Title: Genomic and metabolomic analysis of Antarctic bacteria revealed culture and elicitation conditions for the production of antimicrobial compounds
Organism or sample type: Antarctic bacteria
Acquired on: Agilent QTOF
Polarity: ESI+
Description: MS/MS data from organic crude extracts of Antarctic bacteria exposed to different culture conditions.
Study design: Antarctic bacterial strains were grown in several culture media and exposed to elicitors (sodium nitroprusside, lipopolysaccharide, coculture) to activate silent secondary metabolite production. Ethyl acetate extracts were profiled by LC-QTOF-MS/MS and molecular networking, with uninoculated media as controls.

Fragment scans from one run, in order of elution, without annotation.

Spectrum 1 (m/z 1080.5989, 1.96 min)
1080.609   100; 88.059   1; 1035.943   1; 1062.600   1; 864.469   1; 952.264   1

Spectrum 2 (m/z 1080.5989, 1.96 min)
1080.609   100; 580.356   1; 921.385   1; 1046.589   1; 1074.512   1; 713.385   1; 453.850   1

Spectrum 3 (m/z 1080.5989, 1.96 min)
1080.606   100; 1036.564   3; 1036.601   2; 194.131   1; 395.242   1; 365.269   1; 928.532   1; 931.761   1; 393.840   1; 1052.626   1

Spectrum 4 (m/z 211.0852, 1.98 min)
193.065   100; 169.068   63; 105.059   33; 194.072   25; 170.066   24; 168.052   21; 197.109   19; 168.088   18; 167.053   14; 91.049   11

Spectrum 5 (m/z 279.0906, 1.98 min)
201.035   100; 177.149   92; 81.023   85; 264.157   72; 109.094   72; 83.044   71; 263.154   66; 167.010   62; 235.178   58; 262.237   53

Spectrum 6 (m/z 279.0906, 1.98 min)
201.034   100; 207.093   53; 57.062   38; 179.102   36; 81.064   26; 236.109   25; 193.043   24; 225.108   23; 233.145   17; 109.093   17

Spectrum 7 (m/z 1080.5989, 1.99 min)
114.117   100; 1039.577   67; 1037.270   62; 974.115   50; 654.419   39; 928.050   34; 1063.629   20; 1036.680   17

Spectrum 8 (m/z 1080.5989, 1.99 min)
1080.605   100; 863.513   10; 1036.189   8; 845.360   7; 1071.252   6; 551.236   5; 582.232   5; 235.004   3; 1037.036   3; 1073.641   2

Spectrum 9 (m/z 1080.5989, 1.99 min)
1080.604   100; 990.871   6; 585.182   4; 608.121   3; 1053.604   3; 140.059   3; 437.152   3; 979.930   3; 1075.604   3; 1077.647   3

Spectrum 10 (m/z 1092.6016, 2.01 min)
1092.607   100; 1049.587   1; 1089.126   1; 427.473   1; 1048.560   1; 1050.550   1; 564.248   1

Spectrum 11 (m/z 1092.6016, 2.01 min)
1092.606   100; 748.328   3; 708.395   2; 1087.781   1; 1020.630   1; 1078.466   1; 1048.625   1; 1086.470   1; 1085.604   1

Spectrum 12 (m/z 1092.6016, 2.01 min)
1092.605   100; 815.480   4; 578.335   4; 762.402   3; 1050.594   2; 488.282   2; 522.336   2; 746.463   1; 1048.568   1; 712.876   1

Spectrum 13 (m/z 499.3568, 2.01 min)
499.359   100; 437.349   7; 438.355   3; 481.338   3; 453.346   3; 275.079   2; 455.349   2; 262.165   2; 301.097   1; 253.151   1

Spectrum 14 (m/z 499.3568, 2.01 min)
249.169   100; 453.356   73; 454.351   68; 87.098   44; 185.048   39; 221.144   38; 238.062   34; 209.158   33; 81.069   30; 59.044   27

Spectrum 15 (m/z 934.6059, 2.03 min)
934.617   100; 935.051   1; 935.089   1

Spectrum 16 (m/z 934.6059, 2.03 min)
934.616   100; 646.461   1; 759.538   1

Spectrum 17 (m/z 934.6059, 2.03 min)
934.615   100; 256.016   1; 906.618   1; 315.729   1; 576.412   1

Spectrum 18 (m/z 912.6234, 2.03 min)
912.634   100; 84.076   4; 356.264   2; 270.191   1; 608.450   1; 567.376   1; 690.937   1; 355.265   1; 546.387   1; 539.387   1

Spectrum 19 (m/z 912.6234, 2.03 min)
912.633   100; 125.139   2; 298.212   1; 86.091   1; 84.079   1; 686.709   1; 670.433   1; 866.220   1; 686.449   1; 558.374   1

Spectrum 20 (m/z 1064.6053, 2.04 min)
1064.617   100; 844.426   1; 1059.943   1; 935.564   1; 1059.678   1; 156.982   1; 1020.576   1; 717.335   1; 1058.188   1

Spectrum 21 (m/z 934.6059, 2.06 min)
934.610   100; 188.068   3; 794.531   3; 875.374   3; 677.222   2; 840.829   2; 916.598   1; 932.500   1; 929.021   1; 760.550   1

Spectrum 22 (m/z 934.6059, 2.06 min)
934.606   100; 761.400   4; 327.875   2; 437.208   2; 197.184   2; 635.398   1; 880.999   1; 906.615   1; 928.429   1; 929.377   1

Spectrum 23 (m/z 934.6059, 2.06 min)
934.607   100; 496.259   3; 814.508   2; 891.807   2; 552.378   1; 806.483   1; 625.200   1

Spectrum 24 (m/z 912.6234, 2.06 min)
912.626   100; 400.278   8; 282.263   4; 385.117   3; 242.736   2; 910.958   2; 872.562   2

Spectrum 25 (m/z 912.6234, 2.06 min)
912.625   100; 400.278   8; 86.114   7; 85.103   6; 262.183   5; 132.124   5; 615.418   4; 372.196   4; 859.265   4; 55.903   3

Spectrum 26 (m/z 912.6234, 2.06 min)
912.634   100; 253.218   63; 84.099   55; 86.117   45; 530.390   36; 884.608   33; 558.379   31; 439.315   30; 87.121   30; 411.318   30

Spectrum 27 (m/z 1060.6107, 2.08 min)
1060.615   100; 943.506   2; 1055.901   1; 1020.198   1; 399.121   1; 870.201   1; 433.251   1; 1056.183   1

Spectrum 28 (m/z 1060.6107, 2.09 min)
1060.615   100; 184.070   8; 154.082   7; 1016.604   3; 1003.589   3; 617.343   2; 334.282   2; 944.831   2; 1017.626   2; 648.307   2

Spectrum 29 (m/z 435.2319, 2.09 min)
435.234   100; 420.229   17; 162.051   12; 80.944   12; 60.081   9; 345.264   6; 403.319   6; 302.090   5; 393.343   4; 364.233   4

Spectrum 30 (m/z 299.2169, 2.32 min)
299.219   100; 150.057   5; 217.089   3; 225.008   1

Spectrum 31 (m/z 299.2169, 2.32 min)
299.214   100; 58.062   23; 86.094   17; 195.025   16; 138.131   11; 83.051   11; 227.114   10; 95.080   10; 132.082   10; 173.127   6

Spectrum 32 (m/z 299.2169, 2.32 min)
57.068   100; 209.132   50; 81.068   49; 135.115   44; 181.064   34; 105.080   34; 171.076   23; 126.078   23; 150.051   22; 260.185   18

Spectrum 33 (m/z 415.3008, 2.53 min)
415.301   100; 415.392   1; 415.435   1

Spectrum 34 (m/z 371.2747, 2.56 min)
89.071   100

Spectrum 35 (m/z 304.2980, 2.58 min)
212.228   100; 91.046   87; 58.058   49; 213.228   11; 57.061   7; 92.049   7; 89.052   6; 71.081   5; 104.000   5; 151.083   3

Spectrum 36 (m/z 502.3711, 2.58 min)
485.336   100; 486.338   31; 359.199   16; 89.051   16; 177.100   13; 71.078   13; 247.203   12; 133.076   12; 191.093   11; 274.212   10

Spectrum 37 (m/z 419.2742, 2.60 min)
127.020   100; 155.053   81; 142.043   58; 52.990   51; 171.055   45; 103.026   43; 294.114   42; 110.059   36; 293.118   31; 83.003   30

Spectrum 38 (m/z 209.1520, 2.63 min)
85.020   100; 124.043   95; 137.053   43; 68.987   30; 170.066   27; 125.047   23; 53.033   18; 165.057   16; 95.075   11; 83.040   10

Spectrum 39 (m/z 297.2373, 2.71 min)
282.275   100; 185.077   72; 76.073   61; 137.096   34; 255.135   33; 60.059   31; 167.102   11

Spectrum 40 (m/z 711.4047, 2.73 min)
711.403   100; 323.186   7; 689.914   6; 612.823   4; 645.414   3; 378.667   2

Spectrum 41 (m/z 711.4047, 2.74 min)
711.408   100; 195.134   8; 697.383   6; 673.167   5; 435.983   4; 146.981   4; 502.389   3; 572.483   3; 435.223   2; 641.406   2

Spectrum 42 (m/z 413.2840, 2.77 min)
413.285   100; 119.083   22; 397.313   19; 384.246   16; 395.228   15; 280.124   11; 297.198   10; 275.198   9; 299.195   9; 195.096   7

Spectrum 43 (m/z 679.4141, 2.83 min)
679.422   100; 423.183   16; 70.066   15; 393.217   8; 603.336   8; 588.345   6; 627.307   6; 378.304   4; 379.240   3; 323.183   2

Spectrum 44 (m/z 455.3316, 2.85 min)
455.336   100; 229.187   1

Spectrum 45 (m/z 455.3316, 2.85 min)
455.334   100; 455.274   1

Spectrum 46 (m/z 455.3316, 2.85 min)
455.340   100; 454.851   7

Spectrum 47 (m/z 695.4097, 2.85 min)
695.413   100; 117.089   2; 691.639   1; 423.333   1; 300.105   1; 493.670   1; 692.676   1; 483.855   1

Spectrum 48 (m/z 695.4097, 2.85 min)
695.413   100; 311.285   5; 639.333   5; 693.632   3; 555.239   2; 395.236   2; 692.494   2; 691.002   1; 655.893   1; 173.164   1

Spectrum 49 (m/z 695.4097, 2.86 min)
695.412   100; 107.050   4; 553.349   4; 582.314   4; 379.240   3; 653.356   3; 437.334   2; 548.801   2; 639.369   2; 570.171   2

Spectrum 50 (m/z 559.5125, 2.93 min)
559.509   100; 83.081   10; 303.132   9; 446.419   8; 97.101   8; 480.382   7; 104.016   6; 193.091   6; 86.094   6; 541.351   5

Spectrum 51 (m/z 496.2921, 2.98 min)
182.267   100

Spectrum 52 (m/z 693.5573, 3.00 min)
693.563   100; 689.025   2; 349.247   2; 357.337   1; 644.414   1; 690.049   1; 663.460   1; 680.516   1; 690.265   1; 690.675   1

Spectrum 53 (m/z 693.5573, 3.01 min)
693.563   100; 242.289   5; 87.042   4; 201.090   2; 115.073   2; 119.092   2; 612.586   2; 428.197   2; 251.181   1; 89.060   1

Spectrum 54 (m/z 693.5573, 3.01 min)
693.563   100; 109.102   7; 99.114   7; 130.977   6; 311.310   5; 117.051   5; 410.309   4; 153.088   4; 83.048   3; 475.344   3

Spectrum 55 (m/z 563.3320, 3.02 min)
563.334   100; 133.063   11; 527.362   6; 501.305   5; 310.317   3; 335.243   2

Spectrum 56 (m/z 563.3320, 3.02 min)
563.330   100; 133.063   27; 325.317   11; 300.303   8; 510.391   8; 96.088   8; 207.057   7; 281.205   7; 99.114   7; 517.444   7

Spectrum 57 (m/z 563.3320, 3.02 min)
563.333   100; 188.149   50; 133.062   45; 81.067   44; 193.104   36; 282.276   36; 55.056   32; 310.302   27; 75.042   25; 522.221   16

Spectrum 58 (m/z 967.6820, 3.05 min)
967.686   100; 644.530   10; 752.767   7; 786.282   5; 403.292   5; 952.586   4; 375.064   3; 633.368   3; 745.368   3; 903.160   2

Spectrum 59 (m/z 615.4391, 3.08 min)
615.445   100; 572.163   21; 441.349   11; 389.223   10; 502.327   9; 208.068   9; 610.962   2

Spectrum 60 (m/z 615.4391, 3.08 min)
615.448   100; 107.089   15; 559.429   13; 119.082   11; 140.068   11; 322.236   10; 558.235   9; 127.040   9; 612.140   7; 612.037   7

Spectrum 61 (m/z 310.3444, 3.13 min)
60.084   100; 55.057   54; 69.073   32; 58.068   15; 83.088   11; 57.072   11; 59.075   10; 57.035   6; 156.174   3; 154.860   3

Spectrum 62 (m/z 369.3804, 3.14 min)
324.330   100; 325.334   17; 86.100   7; 57.071   4; 99.116   4; 109.107   3; 326.331   2; 245.181   2; 360.411   2; 247.247   2

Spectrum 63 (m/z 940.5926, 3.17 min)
940.590   100; 912.769   10; 301.134   5

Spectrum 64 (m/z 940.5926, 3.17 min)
940.586   100; 64.975   16; 777.395   11; 259.165   9; 155.834   9; 644.405   7; 843.002   6; 691.021   5; 802.619   2

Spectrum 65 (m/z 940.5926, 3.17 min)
940.581   100; 215.135   54; 505.796   36; 225.143   29; 688.314   24; 88.047   19; 589.327   19; 607.376   18; 657.451   13; 389.234   12

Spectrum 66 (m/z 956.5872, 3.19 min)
956.588   100; 750.351   3; 400.952   3; 790.023   1

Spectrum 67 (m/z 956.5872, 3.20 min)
956.592   100; 673.473   13; 587.904   6; 219.176   6; 856.567   4; 755.156   3; 771.660   3; 798.624   2; 619.945   1

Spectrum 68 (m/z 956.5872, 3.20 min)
956.591   100; 81.033   7; 729.425   7; 674.537   6; 900.511   5; 228.950   4; 398.253   4; 893.543   3; 673.454   3; 702.530   3

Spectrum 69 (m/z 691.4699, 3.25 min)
691.473   100; 435.232   8; 87.042   5; 435.259   3; 437.239   3; 145.084   2; 676.402   1; 652.356   1

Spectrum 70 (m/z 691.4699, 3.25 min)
435.233   100; 436.235   36; 193.124   26; 379.167   21; 165.127   14; 437.225   11; 265.183   8; 97.933   7; 378.177   6; 436.136   6

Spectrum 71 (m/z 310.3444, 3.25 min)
310.346   100

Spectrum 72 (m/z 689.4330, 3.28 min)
689.436   100; 361.255   4; 222.113   3; 157.115   3; 634.396   2; 629.445   2; 289.200   2; 630.455   2; 270.243   2; 436.227   2

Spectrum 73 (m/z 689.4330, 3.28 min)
689.439   100; 435.231   13; 183.036   6; 57.069   5; 209.113   4; 198.997   4; 630.456   4; 317.174   4; 436.228   4; 119.079   4

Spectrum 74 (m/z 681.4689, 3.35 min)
119.085   100; 681.478   75; 120.087   20; 561.386   8; 92.060   6; 485.080   6; 66.084   4; 133.062   4; 332.288   3; 665.410   2

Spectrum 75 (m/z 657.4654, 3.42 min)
657.467   100; 364.008   6; 55.053   1; 245.073   1; 615.490   1

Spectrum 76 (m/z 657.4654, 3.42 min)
657.470   100; 171.073   2; 642.993   2; 220.175   2; 423.285   2; 261.101   2; 411.300   1; 317.185   1; 614.153   1; 601.417   1

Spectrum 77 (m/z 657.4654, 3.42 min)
657.467   100; 317.169   24; 318.177   20; 69.071   10; 109.099   7; 601.392   7; 81.068   7; 603.403   7; 602.411   5; 374.194   5

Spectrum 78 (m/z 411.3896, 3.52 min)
411.394   100; 145.131   20; 128.105   11; 86.094   7; 349.417   4; 72.047   3; 129.115   3; 394.322   3; 369.380   2; 326.959   2

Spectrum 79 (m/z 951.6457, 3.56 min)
951.652   100; 695.409   6; 696.400   2; 888.022   1; 713.405   1; 939.037   1; 947.969   1; 203.121   1; 717.235   1; 557.817   1

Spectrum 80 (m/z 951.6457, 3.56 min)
951.649   100; 695.409   20; 696.414   8; 713.417   3; 117.085   2; 691.520   2; 87.043   2; 882.723   2; 407.169   2; 711.504   2

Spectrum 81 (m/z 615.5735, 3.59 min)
615.577   100; 331.185   3; 85.100   2; 346.216   2; 332.193   2; 101.068   2; 358.280   2; 59.044   2; 345.206   2; 473.391   1

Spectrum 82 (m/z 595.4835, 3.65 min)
595.490   100; 97.101   24; 592.411   14; 309.272   11; 452.444   10; 579.280   8

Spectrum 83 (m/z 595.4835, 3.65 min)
595.491   100; 73.026   83; 125.127   40; 284.274   25; 239.244   25; 307.300   22; 140.071   19; 366.037   18; 83.045   15; 117.091   13

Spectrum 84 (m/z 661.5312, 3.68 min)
661.535   100; 86.095   13; 311.290   10; 233.157   8; 203.086   5; 463.406   4; 658.321   3; 324.228   2; 608.388   2; 377.263   2

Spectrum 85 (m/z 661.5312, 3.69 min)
661.531   100; 607.401   10; 233.164   10; 86.096   7; 607.373   7; 551.338   5; 608.386   5; 495.261   4; 284.955   4; 235.167   4

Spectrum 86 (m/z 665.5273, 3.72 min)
665.532   100; 289.251   1; 124.088   1; 254.014   1; 283.160   1; 661.502   1

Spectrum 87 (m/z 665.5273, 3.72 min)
665.534   100; 311.290   2; 87.045   1; 356.068   1; 59.049   1; 397.014   1; 252.066   1

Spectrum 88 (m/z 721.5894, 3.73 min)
721.594   100; 59.057   3; 712.309   2; 705.476   2; 170.088   1; 449.356   1; 441.400   1

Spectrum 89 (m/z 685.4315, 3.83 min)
685.439   100; 183.043   1

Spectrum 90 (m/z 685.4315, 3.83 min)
685.440   100; 685.553   3; 685.797   1; 685.885   1

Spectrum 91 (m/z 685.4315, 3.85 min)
685.436   100; 470.321   1

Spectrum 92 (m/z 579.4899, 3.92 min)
579.496   100; 95.083   5; 324.288   4; 514.969   3; 537.552   2

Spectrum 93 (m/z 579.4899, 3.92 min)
579.492   100; 91.053   46; 57.071   26; 255.233   12; 219.140   11; 306.276   10; 153.127   10; 71.083   9; 283.288   8; 536.469   7

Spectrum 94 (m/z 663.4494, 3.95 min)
495.264   100; 439.203   54; 496.266   53; 57.069   38; 383.138   24; 440.203   19; 551.323   16; 327.074   11; 552.330   11; 384.149   7
